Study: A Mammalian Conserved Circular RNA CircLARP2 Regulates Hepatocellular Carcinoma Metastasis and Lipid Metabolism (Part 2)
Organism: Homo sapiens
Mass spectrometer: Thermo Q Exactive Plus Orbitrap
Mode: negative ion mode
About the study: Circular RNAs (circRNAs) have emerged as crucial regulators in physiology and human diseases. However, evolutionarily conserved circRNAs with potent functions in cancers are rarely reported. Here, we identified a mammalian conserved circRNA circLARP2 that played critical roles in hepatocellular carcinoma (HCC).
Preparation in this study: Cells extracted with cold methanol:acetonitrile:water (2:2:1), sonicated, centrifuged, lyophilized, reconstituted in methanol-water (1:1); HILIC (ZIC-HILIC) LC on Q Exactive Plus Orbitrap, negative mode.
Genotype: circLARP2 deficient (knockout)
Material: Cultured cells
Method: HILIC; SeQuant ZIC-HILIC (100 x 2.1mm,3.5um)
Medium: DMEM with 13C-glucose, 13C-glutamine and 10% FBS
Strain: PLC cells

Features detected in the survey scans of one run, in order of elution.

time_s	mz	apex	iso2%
538	700.492	3.6e5	28
538	686.476	3.2e5	23
538	117.919	2.8e5	-
538	703.502	2.4e5	31
538	733.542	2.4e5	-
538	696.497	2.3e5	16
538	814.564	2.2e5	31
538	714.553	2.1e5	13
538	644.466	2.0e5	-
539	712.492	8.4e5	26
539	741.519	5.7e5	34
539	351.251	4.9e5	-
539	323.220	4.4e5	-
539	834.565	2.9e5	-
539	485.273	2.5e5	-
539	128.950	2.1e5	-
539	725.539	1.6e5	84
539	377.273	1.4e5	-
539	860.579	1.4e5	-
539	113.926	1.5e5	-
539	131.944	5.7e5	-
539	159.975	5.3e5	-
539	197.049	3.7e5	-
539	195.033	3.1e5	-
539	156.981	2.1e5	-
539	486.278	1.8e5	-
539	781.561	1.8e5	-
539	132.923	1.7e5	-
539	519.405	5.6e5	-
539	813.598	1.9e5	-
540	805.571	7.5e5	36
540	802.561	4.8e5	35
540	815.604	2.8e5	86
540	814.600	2.3e5	-
540	812.594	1.9e5	-
540	819.618	1.8e5	44
540	811.591	1.4e5	-
540	787.582	5.2e5	-
540	786.578	3.7e5	-
540	785.575	3.4e5	-
